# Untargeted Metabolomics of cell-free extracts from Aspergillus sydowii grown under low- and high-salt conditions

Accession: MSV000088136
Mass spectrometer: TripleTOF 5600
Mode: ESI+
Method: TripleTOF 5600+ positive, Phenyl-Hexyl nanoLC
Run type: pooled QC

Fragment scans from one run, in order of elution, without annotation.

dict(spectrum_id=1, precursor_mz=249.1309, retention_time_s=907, msms=[(207.0826, 999), (249.1307, 708), (231.1238, 307), (157.1007, 169), (75.0284, 134), (129.0727, 108), (181.0654, 108), (155.0854, 62), (179.0508, 40), (191.1000, 28), (79.0571, 27), (213.1651, 22)])

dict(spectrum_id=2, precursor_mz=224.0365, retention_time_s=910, msms=[(206.0250, 999), (182.9616, 626), (224.0391, 413), (208.0324, 289), (164.0158, 230), (183.0488, 154), (137.9636, 130), (138.9721, 93), (141.9342, 76), (182.9937, 60), (178.0563, 52), (201.0597, 50), (206.1544, 47), (139.0368, 42), (207.1142, 40), (181.0376, 39), (167.9733, 39), (150.0274, 37), (152.0169, 36), (136.0215, 33), (165.1253, 33), (141.9578, 33), (158.9794, 28), (178.0295, 25), (196.1358, 23), (188.0110, 23), (124.9676, 21), (207.0410, 20)])

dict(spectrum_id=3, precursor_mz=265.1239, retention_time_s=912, msms=[(217.1400, 999), (219.1542, 996), (175.1103, 550), (205.0661, 517), (247.1125, 451), (179.0512, 377), (105.0363, 279), (245.1733, 263), (219.0891, 249), (247.1870, 210), (150.0540, 176), (181.0670, 173), (131.0921, 147), (177.0994, 145), (177.0210, 132), (229.1193, 127), (171.0845, 123), (115.0594, 122), (155.0856, 117), (135.0579, 115), (265.1215, 113), (145.0699, 107), (159.1159, 100), (247.1356, 93), (117.0695, 91), (218.9333, 88), (207.0552, 85), (75.0305, 73), (149.0246, 72), (133.0659, 68), (248.1250, 62), (137.1065, 58), (213.1029, 58), (131.0525, 57), (201.0747, 56), (159.0715, 50)])

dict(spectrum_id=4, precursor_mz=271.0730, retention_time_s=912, msms=[(225.0696, 999), (153.9964, 69), (229.2181, 65), (253.1458, 63), (183.0511, 58), (229.0915, 44), (253.0676, 41), (253.1848, 39), (235.1743, 34), (197.0448, 29), (235.1284, 28), (207.0632, 26), (167.1051, 21), (230.0178, 20)])

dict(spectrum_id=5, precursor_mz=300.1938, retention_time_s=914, msms=[(202.1090, 999), (284.0497, 792), (216.1211, 533), (207.0853, 436), (249.1283, 333), (189.1269, 324), (282.0524, 310), (145.0510, 286), (266.8345, 259), (284.1853, 237), (246.1465, 207), (123.1159, 205), (208.9598, 204), (143.0949, 200), (253.9885, 196), (124.1151, 186), (130.0659, 181), (184.1336, 167), (156.0851, 154), (254.0987, 140), (201.1346, 125), (159.0719, 122), (157.1014, 121), (256.1855, 113), (151.0959, 108), (282.1745, 103), (81.0692, 103), (209.9838, 102), (206.0925, 101), (179.0517, 94), (140.0483, 94), (176.0893, 93), (129.0723, 90), (284.0776, 89), (265.1306, 86), (146.0701, 85)])

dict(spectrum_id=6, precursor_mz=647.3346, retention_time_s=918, msms=[(647.3367, 999), (433.2168, 525), (216.1245, 128), (386.2179, 67), (459.2363, 43), (393.1888, 32), (202.1116, 23), (416.2284, 19), (371.2209, 16), (298.1987, 13), (600.3458, 13), (123.1179, 12), (167.1054, 11)])

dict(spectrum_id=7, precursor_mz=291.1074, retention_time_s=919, msms=[(159.0646, 999), (273.1780, 53), (273.2179, 50), (99.0470, 42), (216.1367, 38), (202.1138, 34), (273.1380, 33), (273.2003, 33), (161.0569, 31), (273.1223, 30), (143.0931, 29), (273.0521, 27), (251.1589, 26), (145.0964, 24), (203.1044, 23), (179.1127, 22)])

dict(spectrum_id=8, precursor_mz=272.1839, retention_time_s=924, msms=[(216.1225, 999), (272.1815, 742), (172.1027, 631), (254.1722, 569), (132.0642, 314), (115.0393, 304), (213.0597, 276), (123.1224, 210), (121.0993, 185), (136.0514, 171), (184.0992, 171), (226.1263, 95), (226.1454, 95), (123.1097, 93), (208.1470, 91), (237.1507, 65), (230.2063, 64), (202.1124, 60), (149.0953, 51), (165.0890, 27)])

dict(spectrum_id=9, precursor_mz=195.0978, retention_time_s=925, msms=[(195.0946, 999), (135.1162, 758), (177.1630, 538), (177.1279, 272), (149.1308, 213), (177.0735, 207), (139.0776, 185), (153.0497, 184), (125.0571, 125), (149.0387, 115), (149.0199, 112), (149.0528, 103), (121.0085, 84), (177.0956, 81), (177.0453, 73), (107.0513, 72), (159.1171, 70), (167.0662, 58), (163.0708, 57), (133.1027, 57), (121.0980, 50), (107.0830, 49), (135.0542, 42), (89.0581, 41), (83.0507, 37), (153.1227, 33), (161.0921, 33), (79.0560, 28), (153.9789, 27), (151.1116, 26), (69.0711, 25), (125.0721, 24), (80.9978, 23), (177.0159, 23), (175.0071, 23), (125.0197, 22)])

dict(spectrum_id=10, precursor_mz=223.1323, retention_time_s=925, msms=[(207.0321, 999), (177.0550, 460), (149.0249, 383), (139.0404, 213), (205.1291, 142), (205.1605, 83), (121.0241, 83), (209.0125, 56), (205.0999, 46), (177.0155, 43), (121.0325, 43), (145.0983, 39), (190.9998, 36), (135.1173, 35), (163.0869, 33), (182.0577, 32), (149.1300, 26), (95.0901, 25), (187.1136, 24), (187.1488, 24), (177.1277, 23), (131.0035, 22), (165.0939, 22), (159.0835, 22), (149.0883, 21), (148.1012, 21), (146.9753, 21)])

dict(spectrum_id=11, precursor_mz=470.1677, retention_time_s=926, msms=[(215.1279, 999), (435.2573, 544), (240.1098, 477), (303.1832, 216), (453.2702, 178), (259.1531, 173), (347.2028, 110), (213.0577, 66), (391.2354, 64), (149.0972, 36), (347.2313, 32), (283.1714, 25), (171.1046, 25), (391.2216, 21), (165.0921, 21)])

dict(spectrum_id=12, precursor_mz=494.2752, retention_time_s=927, msms=[(423.2386, 999), (378.1846, 423), (494.2716, 263), (366.1849, 144), (293.1299, 135), (129.1019, 35), (321.1280, 30)])

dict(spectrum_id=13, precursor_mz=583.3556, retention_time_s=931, msms=[(583.3563, 999), (369.2382, 235), (216.1231, 131), (395.2455, 23), (123.1195, 16), (451.3156, 15), (168.1380, 13), (298.2072, 12), (286.1631, 12), (581.4844, 10), (242.1407, 9), (202.1119, 8), (301.2231, 8), (367.2442, 7), (329.2082, 6), (416.2285, 5)])

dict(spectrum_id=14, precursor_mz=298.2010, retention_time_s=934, msms=[(298.2001, 999), (282.0511, 706), (167.1426, 415), (266.0204, 55), (281.0527, 51), (202.1053, 48), (109.1044, 43), (280.1841, 38), (195.1491, 37), (252.1593, 30), (123.1201, 29), (149.1411, 25), (125.0966, 25), (255.0284, 24), (234.1250, 23), (195.1304, 16)])

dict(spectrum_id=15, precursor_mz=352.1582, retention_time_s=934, msms=[(159.0647, 999), (316.1968, 209), (288.2052, 199), (335.1388, 54)])

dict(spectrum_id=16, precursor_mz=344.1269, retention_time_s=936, msms=[(344.1301, 999), (213.0600, 174), (278.2108, 125), (202.1086, 106), (149.0978, 99), (326.2095, 69), (324.2158, 61), (165.0899, 53), (284.1875, 51), (123.1167, 38), (285.1820, 38), (284.6887, 38), (286.1821, 35), (114.0675, 34), (308.2056, 32), (273.1860, 31), (326.1616, 28), (309.2163, 27), (216.1268, 25), (184.1363, 23), (282.0622, 23), (145.0496, 23), (81.0701, 22), (245.1680, 22), (190.1239, 21), (154.1275, 20), (237.9507, 20), (203.1099, 20), (298.2728, 19), (195.1149, 19), (121.0982, 19), (327.2200, 19), (326.1394, 19), (326.2432, 19), (291.1942, 18), (143.0936, 18)])

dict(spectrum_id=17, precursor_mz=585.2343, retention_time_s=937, msms=[(585.2330, 999), (355.1727, 715), (470.1608, 460), (510.1880, 373), (444.1952, 345), (510.2118, 336), (280.1342, 281), (240.1061, 253), (327.1852, 203), (324.1429, 202), (213.0568, 196), (327.1678, 165), (493.1562, 137), (281.1320, 133), (369.1462, 124), (149.0957, 123), (223.0885, 99), (444.2292, 93), (165.0948, 91), (413.1625, 72), (215.1175, 65), (214.1254, 65), (567.2398, 63), (184.1721, 60), (70.0710, 59), (240.1339, 55), (413.1375, 54), (197.1069, 50), (482.2018, 39), (202.1010, 38), (303.1305, 31), (238.1137, 27), (214.1460, 26), (213.0738, 26), (510.2472, 20), (470.2010, 19)])

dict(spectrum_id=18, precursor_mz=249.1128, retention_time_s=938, msms=[(207.0837, 999), (231.1203, 296), (157.1010, 226), (75.0277, 104), (129.0692, 72), (155.0856, 29), (137.0627, 26), (189.0744, 24), (181.0673, 23), (171.0849, 21)])

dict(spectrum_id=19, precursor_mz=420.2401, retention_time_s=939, msms=[(420.2392, 999), (216.1236, 402), (294.1816, 145), (402.1694, 60), (182.1136, 47), (402.2270, 43), (402.2887, 41), (123.1169, 40), (149.0228, 36), (367.2456, 35), (384.1678, 32), (245.1474, 32), (384.1441, 28), (402.2512, 27), (202.1010, 20), (309.2049, 18), (202.1206, 18), (176.0837, 16), (384.2188, 16), (376.2079, 16), (374.1064, 16), (324.2147, 15), (316.0820, 15), (313.2058, 15), (402.2061, 14), (305.7131, 14), (193.0734, 14), (267.1740, 13), (266.1487, 13), (167.0752, 13), (251.0358, 13), (223.1962, 12), (222.9939, 12), (384.2423, 12), (136.0594, 12), (377.0964, 12)])

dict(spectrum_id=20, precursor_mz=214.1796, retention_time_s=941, msms=[(197.1516, 999), (214.1830, 625), (158.0281, 300), (173.0130, 232), (141.0009, 217), (161.1368, 88), (151.1490, 82), (84.9613, 46), (169.1617, 45), (95.0864, 44), (121.1003, 40), (168.0825, 38), (179.1499, 34), (172.9850, 33), (133.1011, 29), (109.0976, 28), (196.1457, 25), (172.9685, 24), (154.9687, 23), (166.1052, 21), (158.0519, 20)])

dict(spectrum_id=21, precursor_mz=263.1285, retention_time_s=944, msms=[(245.1161, 999), (163.0735, 585), (139.0394, 399), (217.1221, 349), (227.1061, 335), (245.1556, 237), (175.1075, 214), (185.0964, 141), (175.0755, 131), (217.1396, 131), (129.0679, 127), (205.0752, 124), (133.0648, 124), (157.1015, 114), (199.1047, 111), (95.0488, 111), (121.0278, 109), (245.0818, 97), (235.1208, 89), (219.1322, 86), (169.0698, 75), (175.0356, 71), (199.1162, 70), (123.0431, 60), (141.0807, 59), (135.0778, 58), (179.0523, 55), (217.1646, 55), (228.2261, 50), (221.0851, 49), (221.1570, 49), (209.0955, 48), (203.0923, 47), (203.1204, 47), (203.1426, 47), (183.0788, 45)])

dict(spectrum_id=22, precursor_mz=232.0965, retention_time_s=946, msms=[(232.0964, 999), (190.9853, 322), (144.9798, 146), (186.9873, 116), (143.9577, 82), (197.1187, 72), (134.9578, 58), (190.0849, 58), (186.0093, 57), (186.0805, 49), (162.9581, 41), (144.0007, 37), (214.1295, 37), (214.1476, 37), (144.9490, 34), (169.1307, 33), (214.1588, 33), (215.1627, 31), (211.0689, 30), (144.1473, 30), (172.9843, 26), (156.9871, 24), (114.9581, 24), (140.9500, 20), (162.9470, 20), (133.1064, 19), (173.0101, 18), (116.9487, 18), (158.0584, 18), (150.1307, 17), (225.8558, 17), (215.1145, 16), (204.1654, 16), (196.1655, 16), (190.0079, 15), (127.1089, 14)])

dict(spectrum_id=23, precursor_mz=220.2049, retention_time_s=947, msms=[(220.2037, 999), (205.1578, 588), (204.1497, 59), (150.1256, 33), (136.1146, 32), (218.1391, 31), (133.0978, 18), (178.9974, 17), (202.1196, 17), (134.9951, 15), (202.1363, 15), (157.1196, 13), (152.1408, 13), (135.1197, 12)])

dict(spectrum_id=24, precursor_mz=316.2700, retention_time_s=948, msms=[(275.0635, 999), (257.0468, 793), (60.0592, 467), (281.1765, 437), (316.2703, 304), (280.1832, 271), (270.0861, 222), (263.1558, 219), (216.1204, 211), (156.1024, 191), (86.0939, 184), (293.0788, 169), (270.0526, 148), (202.1098, 128), (257.0201, 115), (257.0821, 115), (256.0816, 115), (203.1284, 102), (201.0305, 102), (187.0040, 98), (298.2124, 93), (275.0056, 89), (272.0865, 89), (270.0656, 89), (145.0487, 87), (132.1048, 83), (224.0627, 67), (87.0972, 67), (281.1354, 60), (270.0962, 59), (270.2082, 59), (247.1148, 57), (235.1753, 55), (225.1247, 54), (223.0718, 54), (216.1412, 53)])

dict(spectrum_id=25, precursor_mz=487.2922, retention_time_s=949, msms=[(487.2986, 999), (469.1896, 368), (271.0607, 350), (120.0564, 136), (168.1340, 97), (359.1197, 56), (202.1381, 49), (253.0506, 49), (197.0228, 46), (429.2582, 44), (202.1218, 42), (289.0761, 39), (123.1197, 37), (441.8101, 28), (367.1259, 25), (271.1573, 22), (469.1441, 21), (263.1579, 21), (255.0777, 21), (433.1645, 21), (133.0644, 19), (181.0873, 18), (252.0481, 16), (478.2632, 14), (286.1606, 11), (278.2071, 11), (253.0654, 11), (222.1055, 10), (253.0376, 8)])

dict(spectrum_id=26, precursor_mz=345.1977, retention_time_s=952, msms=[(345.1952, 999), (327.2298, 176), (309.1935, 156), (291.2095, 155), (145.1204, 126), (327.0971, 109), (291.1860, 109), (299.1964, 105), (202.1013, 89), (330.1646, 73), (327.0446, 73), (273.1739, 67), (123.1156, 63), (211.0647, 59), (121.0996, 55), (233.1438, 51), (81.0722, 51), (143.0987, 48), (299.0524, 46), (299.0726, 46), (284.6974, 45), (255.1771, 43), (214.1340, 39), (213.1070, 39), (203.1205, 38), (327.1186, 36), (299.1732, 35), (281.1768, 34), (273.1534, 33), (235.1483, 31), (84.0810, 31), (217.0871, 30), (213.1802, 29), (193.1391, 28), (177.0257, 27), (159.1111, 25)])

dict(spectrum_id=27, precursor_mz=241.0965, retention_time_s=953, msms=[(241.0983, 999), (211.0897, 196), (223.0849, 108), (167.0594, 24), (205.2043, 21), (195.0626, 10), (193.0781, 10), (153.1265, 8), (223.1713, 7), (205.1603, 7), (137.0553, 6), (223.1361, 6), (223.1593, 6), (205.1229, 5)])

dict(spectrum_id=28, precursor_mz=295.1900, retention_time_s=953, msms=[(295.1876, 999), (277.2131, 169), (259.2064, 51), (259.1249, 40), (277.1780, 35), (249.2184, 34), (181.1252, 25), (202.1056, 25), (185.1289, 24), (207.1029, 23), (249.0727, 23), (120.0850, 21), (189.1356, 20), (249.1066, 20), (277.1121, 16), (195.1343, 16), (259.1713, 16), (247.1646, 15), (277.1605, 15), (231.0700, 15), (162.0888, 14), (123.1185, 14), (195.1427, 14), (153.0893, 14), (163.1094, 14), (136.0734, 13), (221.1476, 13), (249.1663, 13), (235.1255, 12), (221.1248, 12), (165.1296, 12), (209.0761, 12), (207.0855, 12), (197.1170, 11), (279.0928, 11), (123.0831, 11)])

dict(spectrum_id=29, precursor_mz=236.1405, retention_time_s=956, msms=[(236.1400, 999), (142.1210, 153), (136.0527, 63), (218.1958, 41), (180.0791, 18), (218.1232, 14), (180.1057, 13), (162.0905, 12), (177.9910, 11), (221.1481, 10), (175.0845, 9), (159.9781, 9), (157.1463, 9), (218.0767, 8), (218.1565, 8), (136.9315, 8), (190.1645, 6), (176.1091, 6), (176.1596, 6)])

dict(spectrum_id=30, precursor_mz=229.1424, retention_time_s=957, msms=[(211.1302, 999), (229.1392, 836), (187.9838, 112), (147.1183, 106), (165.1287, 104), (193.1234, 76), (155.1068, 68), (183.0970, 50), (182.9641, 47), (183.0446, 45), (183.1439, 41), (83.0838, 35), (183.0519, 29), (171.1720, 28), (151.0422, 27), (151.0897, 26), (175.1138, 25), (123.1152, 23), (159.9565, 21), (143.9971, 20), (142.9965, 20)])

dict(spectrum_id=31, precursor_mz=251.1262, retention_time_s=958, msms=[(233.1336, 999), (167.0878, 157), (139.0379, 156), (166.0891, 95), (209.0870, 72), (149.0256, 60), (75.0282, 58), (129.0750, 50), (205.1360, 50), (120.0826, 49), (121.0321, 45), (187.1553, 43), (233.1868, 37), (195.1068, 34), (121.0829, 31), (221.1551, 24), (215.1349, 22), (157.1014, 22), (177.0546, 22)])

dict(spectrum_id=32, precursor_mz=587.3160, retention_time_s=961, msms=[(587.3118, 999), (373.1943, 370), (216.1222, 326), (540.2992, 33), (298.1949, 24), (242.1360, 23), (123.1171, 22), (125.0940, 20), (228.1181, 19), (159.0680, 17), (202.1003, 17), (298.2047, 13), (326.1953, 13), (399.2068, 12), (361.1758, 12), (145.0513, 12), (540.3248, 11), (202.1090, 10), (367.2000, 9), (326.2119, 9)])

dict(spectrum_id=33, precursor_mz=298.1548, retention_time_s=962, msms=[(298.1534, 999), (282.0529, 517), (144.0847, 97), (182.0632, 94), (280.1927, 71), (280.1361, 70), (281.1271, 59), (253.1287, 53), (252.1900, 52), (239.0814, 34), (227.0874, 33), (262.1391, 33), (257.0433, 31), (281.0364, 31), (134.0681, 31), (253.1437, 26), (281.1576, 25), (166.1234, 23), (130.0652, 19), (132.1054, 18), (199.0797, 16), (225.1402, 15), (270.1613, 15), (262.1838, 15), (257.0803, 15), (257.2477, 15), (239.0683, 14), (154.0656, 14), (257.0641, 13), (199.0943, 13), (266.0211, 12), (263.1236, 12), (263.1630, 12), (257.2794, 12), (133.0650, 12), (143.0722, 11)])

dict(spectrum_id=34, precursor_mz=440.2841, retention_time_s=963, msms=[(229.1443, 999), (405.2526, 285), (405.2375, 161), (317.1938, 136), (422.1551, 134), (440.2857, 124), (423.2595, 82), (173.0436, 69), (281.1114, 67), (273.1777, 62), (271.0795, 49), (394.1716, 40), (136.0679, 38), (352.1887, 38), (422.2841, 31), (405.2733, 30), (405.2844, 30), (361.2310, 29), (355.2627, 28), (336.2267, 28), (273.1613, 25)])

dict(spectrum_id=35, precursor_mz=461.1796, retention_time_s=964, msms=[(133.0643, 999), (355.2630, 338), (297.1325, 282), (147.0449, 149), (311.1082, 140), (268.1533, 113), (119.0847, 109), (174.1189, 99), (385.1548, 96), (443.1687, 88), (425.1399, 84), (443.2503, 84), (443.1400, 81), (311.1279, 79), (163.0415, 78), (373.2084, 75), (443.3094, 73), (443.2028, 64), (129.0524, 62), (147.0608, 62), (355.0567, 61), (69.0348, 54), (461.1743, 52), (149.0554, 52), (443.2738, 51), (425.2281, 50), (397.2373, 49), (369.1616, 47), (359.1277, 46), (425.2993, 46), (197.0748, 46), (337.2584, 45), (301.1663, 42), (293.1008, 42), (279.1233, 41), (267.2130, 40)])

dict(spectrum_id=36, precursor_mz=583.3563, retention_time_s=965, msms=[(583.3552, 999), (369.2375, 598), (202.1084, 199), (355.2655, 132), (168.1450, 80), (337.2549, 60), (298.1989, 48), (464.1666, 47), (416.2365, 45), (136.0759, 26), (355.2525, 21), (123.1142, 16), (298.2216, 15)])

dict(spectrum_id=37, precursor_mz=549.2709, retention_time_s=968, msms=[(462.2079, 999), (426.1798, 462), (408.1672, 319), (447.1747, 308), (465.1685, 246), (549.2651, 239), (467.2177, 133), (444.2104, 133), (477.1961, 104), (426.2023, 96), (477.2137, 89), (444.1826, 86), (431.2095, 85), (413.1706, 83), (462.2548, 66), (408.1957, 41), (465.2110, 22), (438.1440, 21), (411.2213, 21)])

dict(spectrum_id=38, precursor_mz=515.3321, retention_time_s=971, msms=[(371.2228, 999), (462.2773, 734), (266.1789, 619), (468.3249, 548), (346.2177, 494), (337.2574, 418), (331.1843, 414), (299.1204, 350), (479.2681, 332), (324.2209, 319), (461.2561, 272), (485.2773, 223), (471.9867, 220), (462.2566, 218), (398.1732, 202), (479.2218, 166), (477.2071, 166), (471.2712, 165), (409.1907, 154), (323.1827, 136), (286.0999, 128), (436.1782, 106), (328.3482, 92), (299.1400, 88), (255.0936, 81), (243.1475, 79), (203.1062, 72), (497.2586, 56), (480.2879, 55), (267.1658, 41), (195.1480, 35), (177.1195, 34), (143.0970, 30)])

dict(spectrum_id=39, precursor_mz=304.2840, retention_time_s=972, msms=[(304.2832, 999), (60.0588, 101), (286.2694, 88), (123.1160, 77), (259.1363, 56), (235.1039, 53), (218.8669, 51), (172.1083, 11)])

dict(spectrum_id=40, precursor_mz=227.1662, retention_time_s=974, msms=[(209.1731, 999), (181.1764, 353), (164.1506, 119), (163.1468, 103), (199.1893, 98), (182.1620, 71), (173.1346, 48), (210.1581, 45), (174.1374, 44), (191.1633, 36), (192.1471, 31), (180.1866, 26), (198.1857, 22), (131.0821, 21), (139.1086, 20), (81.0704, 20)])
